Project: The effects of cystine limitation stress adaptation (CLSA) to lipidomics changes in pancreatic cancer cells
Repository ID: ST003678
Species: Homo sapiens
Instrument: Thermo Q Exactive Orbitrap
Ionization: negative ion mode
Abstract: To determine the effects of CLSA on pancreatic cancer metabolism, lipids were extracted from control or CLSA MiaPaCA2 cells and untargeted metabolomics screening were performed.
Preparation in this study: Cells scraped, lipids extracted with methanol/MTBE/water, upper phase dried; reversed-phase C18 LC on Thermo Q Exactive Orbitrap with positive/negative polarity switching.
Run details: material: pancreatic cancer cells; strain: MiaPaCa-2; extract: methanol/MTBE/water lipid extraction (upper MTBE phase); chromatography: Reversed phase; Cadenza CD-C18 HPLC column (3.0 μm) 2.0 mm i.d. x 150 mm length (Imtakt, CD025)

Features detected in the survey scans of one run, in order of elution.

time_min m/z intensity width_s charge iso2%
10.23 394.3333 7.6e4 12 - -
10.23 311.2233 6.3e4 37 - -
10.27 391.0017 6.8e4 22 - -
10.27 517.1918 6.8e4 15 - -
10.27 498.2198 5.8e4 22 - -
10.27 326.9042 5.7e4 18 - -
10.27 371.0966 5.7e4 21 - -
10.29 327.2546 1.6e5 20 - -
10.29 283.2644 6.0e4 37 - -
10.29 447.1500 5.6e4 22 - -
10.33 655.1616 8.0e4 10 - -
10.35 389.3029 8.1e4 11 - -
10.40 372.3126 2.6e5 14 - -
10.44 249.9784 4.4e5 10 - -
10.44 479.3384 1.7e5 14 - -
10.44 257.1762 6.0e4 27 - -
10.47 373.0110 1.1e5 58 - -
10.47 255.1968 1.0e5 25 - -
10.47 188.1017 9.3e4 15 - -
10.47 225.0774 8.8e4 18 - -
10.47 259.1552 6.6e4 14 - -
10.47 255.1605 6.3e4 18 - -
10.52 322.1146 1.6e5 37 - -
10.52 307.1402 1.3e5 68 - -
10.52 290.1330 1.2e5 29 - -
10.52 160.0705 1.1e5 204 - -
10.52 291.1088 1.1e5 47 - -
10.52 503.2130 1.1e5 9 - -
10.52 187.1347 9.7e4 64 - -
10.56 159.9765 4.0e5 12 - -
10.56 396.1518 2.9e5 24 - -
10.56 313.1297 2.6e5 14 - -
10.56 156.9818 2.3e5 31 - -
10.56 357.1559 2.2e5 29 - -
10.56 438.1625 2.1e5 15 - -
10.56 480.2098 2.0e5 17 - -
10.56 269.1032 1.9e5 17 - -
10.56 549.2556 1.9e5 22 - -
10.56 496.2039 1.8e5 31 - -
10.56 424.1828 1.8e5 21 - -
